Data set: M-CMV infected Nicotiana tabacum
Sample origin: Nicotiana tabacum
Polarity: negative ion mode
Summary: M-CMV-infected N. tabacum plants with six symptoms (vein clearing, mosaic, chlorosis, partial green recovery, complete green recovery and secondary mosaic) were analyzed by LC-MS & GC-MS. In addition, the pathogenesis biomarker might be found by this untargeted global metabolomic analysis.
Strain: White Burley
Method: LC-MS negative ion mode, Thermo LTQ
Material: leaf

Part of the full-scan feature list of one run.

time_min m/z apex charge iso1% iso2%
5.32 379.4 6.7e2 - - -
5.32 398.5 5.8e3 - - -
5.32 354.9 5.8e3 - - -
5.32 225.2 4.4e3 - - -
5.32 352.3 4.2e3 - - -
5.32 326.6 3.7e3 - - -
5.32 237.3 3.1e3 - - -
5.32 920.4 2.2e3 - - -
5.32 859.5 1.2e3 - - -
5.32 896.5 1.2e3 - - -
5.32 950.5 8.3e2 - - -
5.33 413.2 5.4e3 - - -
5.33 337.5 4.7e3 - - -
5.33 400.3 4.2e3 - - -
5.33 862.2 4.0e3 - - -
5.33 273.4 3.8e3 - - -
5.33 181.1 3.6e3 - - -
5.33 584.2 3.4e3 1 34 -
5.33 169.2 3.2e3 - - -
5.33 939.5 2.6e3 - - -
5.33 335.3 2.4e3 - - -
5.33 369.3 2.4e3 - - -
5.33 429.6 2.3e3 - - -
5.33 396.4 2.1e3 - - -
5.33 207.3 2.0e3 - - -
5.33 537.3 1.8e3 - - -
5.33 838.3 1.7e3 - - -
5.33 693.5 1.6e3 - - -
5.33 931.0 1.6e3 - - -
5.33 957.3 1.5e3 - - -
5.33 959.8 1.4e3 - - -
5.33 944.5 1.4e3 - - -
5.33 485.4 1.3e3 - - -
5.33 702.6 1.3e3 - - -
5.33 261.2 1.3e3 - - -
5.33 437.4 1.2e3 - - -
5.33 827.6 8.3e2 - - -
5.34 393.0 4.9e3 - - -
5.34 399.9 4.5e3 - - -
5.34 759.1 4.3e3 - - -
5.34 351.3 3.5e3 - - -
5.34 385.0 2.8e3 - - -
5.34 303.3 2.0e3 - - -
5.34 821.8 1.9e3 - - -
5.34 489.4 1.4e3 - - -
5.34 231.2 1.4e3 - - -
5.34 492.7 1.2e3 - - -
5.34 203.1 1.1e3 - - -
5.34 547.5 1.1e3 - - -
5.35 598.1 4.6e3 - - -
5.35 912.8 3.0e3 - - -
5.35 305.3 2.3e3 - - -
5.35 352.8 2.3e3 - - -
5.35 459.0 2.2e3 - - -
5.35 595.7 2.0e3 - - -
5.36 678.1 3.7e3 - - -
5.36 356.9 3.2e3 - - -
5.36 170.2 2.0e3 - - -
5.36 745.3 1.7e3 - - -
5.36 739.8 1.7e3 - - -
5.36 474.6 2.5e3 - - -
5.36 849.5 1.3e3 - - -
5.36 377.3 1.2e3 - - -
5.37 756.8 4.1e3 1 71 -
5.37 371.3 2.6e3 - - -
5.37 717.0 2.2e3 - - -
5.37 317.5 2.1e3 - - -
5.37 935.5 1.9e3 - - -
5.37 779.6 1.5e3 - - -
5.37 848.7 1.3e3 - - -
5.37 845.6 1.1e3 - - -
5.37 453.5 8.6e2 - - -
5.38 263.3 4.0e3 - - -
5.38 773.5 3.1e3 - - -
5.38 376.4 2.0e3 - - -
5.38 936.5 1.9e3 - - -
5.38 627.7 1.8e3 - - -
5.38 957.6 1.6e3 - - -
5.38 978.8 1.2e3 - - -
5.38 971.6 1.2e3 - - -
5.38 472.6 1.1e3 - - -
5.38 810.4 1.0e3 - - -
5.39 321.4 5.4e3 - - -
5.39 315.4 3.7e3 - - -
5.39 482.5 3.3e3 - - -
5.39 407.6 2.4e3 - - -
5.39 675.6 2.2e3 - - -
5.39 658.6 2.0e3 - - -
5.39 275.2 1.7e3 - - -
5.39 652.7 1.4e3 - - -
5.39 781.6 1.4e3 - - -
5.39 478.6 1.3e3 - - -
5.39 564.7 7.0e2 - - -
5.39 586.4 4.3e3 - - -
5.39 314.4 3.8e3 - - -
5.39 420.6 3.7e3 - - -
5.39 812.2 2.9e3 - - -
5.39 514.4 2.8e3 - - -
5.39 641.7 2.5e3 - - -
5.39 421.4 2.3e3 - - -
5.39 863.4 2.0e3 - - -
5.39 182.2 1.9e3 - - -
5.39 878.8 1.4e3 - - -
5.39 480.7 1.3e3 - - -
5.39 451.5 8.7e2 - - -
5.39 232.2 8.5e2 - - -
5.40 152.1 4.8e3 - - -
5.40 250.4 4.6e3 - - -
5.40 812.6 4.5e3 - - -
5.40 600.4 4.4e3 - - -
5.40 338.6 3.5e3 - - -
5.40 876.5 3.4e3 - - -
5.40 537.5 2.5e3 - - -
5.40 209.2 2.4e3 - - -
5.40 755.6 2.1e3 - - -
5.40 412.6 1.8e3 - - -
5.40 550.4 1.7e3 - - -
5.40 929.7 1.2e3 - - -
5.40 739.4 1.2e3 - - -
5.40 703.8 1.0e3 - - -
5.41 94.0 2.4e3 - - -
5.41 419.5 2.2e3 - - -
5.41 638.7 2.1e3 - - -
5.41 473.3 2.0e3 - - -
5.41 664.6 1.9e3 - - -
5.41 737.6 1.5e3 - - -
5.41 210.1 1.3e3 - - -
5.41 969.4 1.2e3 - - -
5.41 889.2 3.3e3 - - -
5.41 282.4 2.1e3 - - -
5.41 461.5 1.7e3 - - -
5.41 440.5 1.6e3 - - -
5.41 484.8 1.4e3 - - -
5.41 741.7 1.3e3 - - -
5.42 847.3 4.2e3 - - -
5.42 394.0 3.7e3 - - -
5.42 351.4 3.7e3 - - -
5.42 391.4 2.2e3 - - -
5.42 296.3 1.4e3 - - -
5.42 195.1 1.1e3 - - -
5.42 204.3 1.1e3 - - -
5.43 138.1 5.3e3 - - -
5.43 770.1 4.8e3 - - -
5.43 367.6 2.2e3 - - -
5.43 191.2 2.1e3 - - -
5.43 371.1 1.8e3 - - -
5.43 310.5 1.5e3 - - -
5.43 779.3 1.5e3 - - -
5.43 418.5 1.4e3 - - -
5.43 211.2 1.3e3 - - -
5.43 975.5 9.5e2 - - -
5.43 441.4 5.7e3 - - -
5.43 728.8 4.5e3 - - -
5.43 650.9 3.9e3 - - -
5.43 408.4 3.0e3 - - -
5.43 286.3 2.8e3 - - -
5.43 972.5 2.5e3 - - -
5.43 515.5 2.5e3 - - -
5.43 727.7 2.3e3 - - -
5.43 731.0 2.1e3 - - -
5.43 529.5 2.1e3 - - -
5.43 732.8 2.0e3 - - -
5.43 622.9 1.8e3 - - -
5.43 193.2 1.4e3 - - -
5.43 891.2 1.3e3 - - -
5.44 872.9 5.5e3 - - -
5.44 527.5 2.8e3 - - -
5.44 673.1 1.9e3 - - -
5.44 377.3 1.8e3 - - -
5.44 848.4 1.7e3 - - -
5.44 425.4 1.6e3 - - -
5.44 877.8 1.4e3 - - -
5.44 764.6 1.4e3 - - -
5.44 319.5 1.3e3 - - -
5.44 688.6 1.2e3 - - -
5.44 864.5 1.1e3 - - -
5.44 498.5 1.1e3 - - -
5.44 364.5 1.0e3 - - -
5.44 681.7 1.0e3 - - -
5.45 183.1 4.5e3 - - -
5.45 928.6 3.3e3 - - -
5.46 407.2 5.5e3 - - -
5.46 511.4 3.6e3 - - -
5.46 796.8 3.5e3 - - -
5.46 541.5 2.1e3 - - -
5.46 666.8 2.0e3 - - -
5.46 487.4 1.9e3 - - -
5.46 550.9 1.7e3 - - -
5.46 965.8 1.7e3 - - -
5.46 682.8 1.7e3 - - -
5.46 944.5 1.4e3 - - -
5.46 232.2 1.2e3 - - -
5.46 958.5 1.1e3 - - -
5.46 520.5 5.0e3 1 35 -
5.46 460.6 4.5e3 - - -
5.46 516.5 3.6e3 - - -
5.46 399.4 3.3e3 - - -
5.46 890.4 2.9e3 - - -
5.46 729.6 2.8e3 - - -
5.46 226.2 2.6e3 - - -
